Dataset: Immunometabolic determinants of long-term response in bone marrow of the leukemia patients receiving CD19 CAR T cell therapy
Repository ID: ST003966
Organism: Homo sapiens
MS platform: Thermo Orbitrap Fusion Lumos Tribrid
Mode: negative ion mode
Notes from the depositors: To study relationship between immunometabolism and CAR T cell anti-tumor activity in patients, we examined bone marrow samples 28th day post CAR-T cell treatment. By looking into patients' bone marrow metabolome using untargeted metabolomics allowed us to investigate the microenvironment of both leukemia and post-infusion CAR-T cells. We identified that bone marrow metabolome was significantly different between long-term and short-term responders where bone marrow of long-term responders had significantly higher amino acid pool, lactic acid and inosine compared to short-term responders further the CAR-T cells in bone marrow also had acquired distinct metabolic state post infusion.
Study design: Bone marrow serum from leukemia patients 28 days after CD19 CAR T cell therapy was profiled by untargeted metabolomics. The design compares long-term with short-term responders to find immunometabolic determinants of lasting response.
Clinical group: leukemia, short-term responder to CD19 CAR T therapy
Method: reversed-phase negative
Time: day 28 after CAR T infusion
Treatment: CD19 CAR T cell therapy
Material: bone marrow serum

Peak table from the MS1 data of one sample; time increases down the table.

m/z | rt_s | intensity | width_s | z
391.840 | 638 | 2.5e5 | 5 | -
773.582 | 638 | 2.3e5 | 6 | -
149.937 | 639 | 8.6e5 | 25 | -
614.347 | 639 | 5.4e5 | 7 | -
102.934 | 639 | 4.7e5 | 20 | -
341.857 | 639 | 4.2e5 | 12 | -
774.530 | 639 | 3.6e5 | 12 | -
545.043 | 639 | 3.6e5 | 5 | -
595.022 | 639 | 3.1e5 | 19 | -
325.185 | 639 | 3.0e5 | 14 | -
164.997 | 639 | 2.7e5 | 6 | -
767.543 | 639 | 2.6e5 | 5 | -
421.030 | 639 | 2.6e5 | 9 | -
851.564 | 640 | 1.2e6 | 25 | -
857.611 | 640 | 4.7e5 | 22 | -
581.024 | 640 | 3.3e5 | 7 | -
573.038 | 640 | 2.3e5 | 3 | -
467.374 | 641 | 1.1e6 | 5 | -
345.280 | 641 | 5.8e5 | 4 | -
487.342 | 641 | 4.0e5 | 3 | -
355.285 | 641 | 3.3e5 | 3 | -
131.035 | 641 | 3.2e5 | 7 | -
665.043 | 642 | 2.9e5 | 5 | -
537.038 | 642 | 2.8e5 | 9 | -
190.994 | 642 | 2.7e5 | 19 | -
273.134 | 642 | 2.3e5 | 6 | -
133.924 | 642 | 2.3e5 | 2 | -
451.343 | 642 | 8.6e5 | 9 | -
832.601 | 642 | 7.1e5 | 33 | -
806.582 | 642 | 4.8e5 | 26 | -
516.993 | 642 | 2.8e5 | 7 | -
371.190 | 643 | 6.1e5 | 23 | -
810.566 | 643 | 2.9e5 | 12 | -
424.987 | 643 | 2.6e5 | 6 | -
571.002 | 643 | 2.4e5 | 9 | -
777.549 | 644 | 3.6e5 | 14 | -
449.043 | 644 | 3.1e5 | 2 | -
581.045 | 644 | 2.7e5 | 10 | -
297.244 | 644 | 1.1e6 | 2 | -
178.299 | 644 | 5.2e5 | 8 | -
443.034 | 644 | 2.9e5 | 8 | -
871.551 | 644 | 2.7e5 | 4 | -
473.043 | 644 | 2.2e5 | 4 | -
530.326 | 645 | 1.3e6 | 11 | 1
509.385 | 645 | 1.1e6 | 6 | 1
405.301 | 645 | 2.4e5 | 3 | -
485.385 | 645 | 1.1e6 | 2 | -
525.037 | 645 | 3.3e5 | 11 | -
593.025 | 645 | 3.1e5 | 9 | -
441.037 | 645 | 2.7e5 | 5 | -
503.034 | 645 | 2.6e5 | 3 | -
294.982 | 645 | 2.3e5 | 5 | -
420.083 | 646 | 7.6e5 | 2 | -
878.591 | 646 | 3.0e5 | 14 | -
327.254 | 647 | 9.1e5 | 2 | -
393.301 | 647 | 8.0e5 | 4 | -
351.120 | 647 | 4.8e5 | 2 | -
466.362 | 648 | 5.3e5 | 3 | -
328.986 | 648 | 2.8e5 | 13 | -
515.374 | 648 | 8.9e5 | 3 | -
597.056 | 648 | 4.0e5 | 19 | -
613.031 | 648 | 2.7e5 | 5 | -
647.052 | 650 | 3.8e5 | 15 | -
469.390 | 650 | 3.5e5 | 2 | -
495.046 | 650 | 3.1e5 | 4 | -
388.986 | 650 | 2.9e5 | 11 | -
414.984 | 650 | 2.5e5 | 12 | -
178.295 | 650 | 6.9e5 | 13 | -
116.996 | 650 | 3.6e5 | 22 | -
475.040 | 650 | 3.5e5 | 7 | -
192.989 | 650 | 3.4e5 | 18 | -
665.042 | 650 | 3.0e5 | 4 | -
294.982 | 650 | 2.8e5 | 5 | -
285.016 | 651 | 2.8e5 | 11 | -
485.385 | 653 | 1.0e6 | 2 | -
599.035 | 653 | 3.8e5 | 13 | -
516.993 | 653 | 2.6e5 | 3 | -
506.990 | 653 | 2.5e5 | 4 | -
524.999 | 653 | 3.0e5 | 44 | -
265.010 | 654 | 4.4e5 | 28 | -
317.023 | 654 | 4.2e5 | 6 | -
424.987 | 654 | 4.0e5 | 13 | -
514.996 | 654 | 3.9e5 | 16 | -
427.040 | 654 | 3.0e5 | 5 | -
451.164 | 655 | 1.1e6 | 2 | -
273.098 | 655 | 5.8e5 | 5 | -
571.041 | 655 | 5.5e5 | 15 | -
259.082 | 655 | 5.2e5 | 2 | -
627.029 | 655 | 5.0e5 | 10 | -
525.056 | 655 | 4.5e5 | 21 | -
599.015 | 655 | 4.5e5 | 24 | -
536.404 | 655 | 4.4e5 | 13 | -
639.029 | 655 | 4.4e5 | 10 | -
190.994 | 655 | 4.4e5 | 16 | -
127.001 | 655 | 4.3e5 | 15 | -
503.034 | 655 | 4.2e5 | 9 | -
366.983 | 655 | 4.2e5 | 14 | -
128.997 | 655 | 4.2e5 | 25 | -
417.037 | 655 | 4.1e5 | 32 | -
441.037 | 655 | 4.0e5 | 9 | -
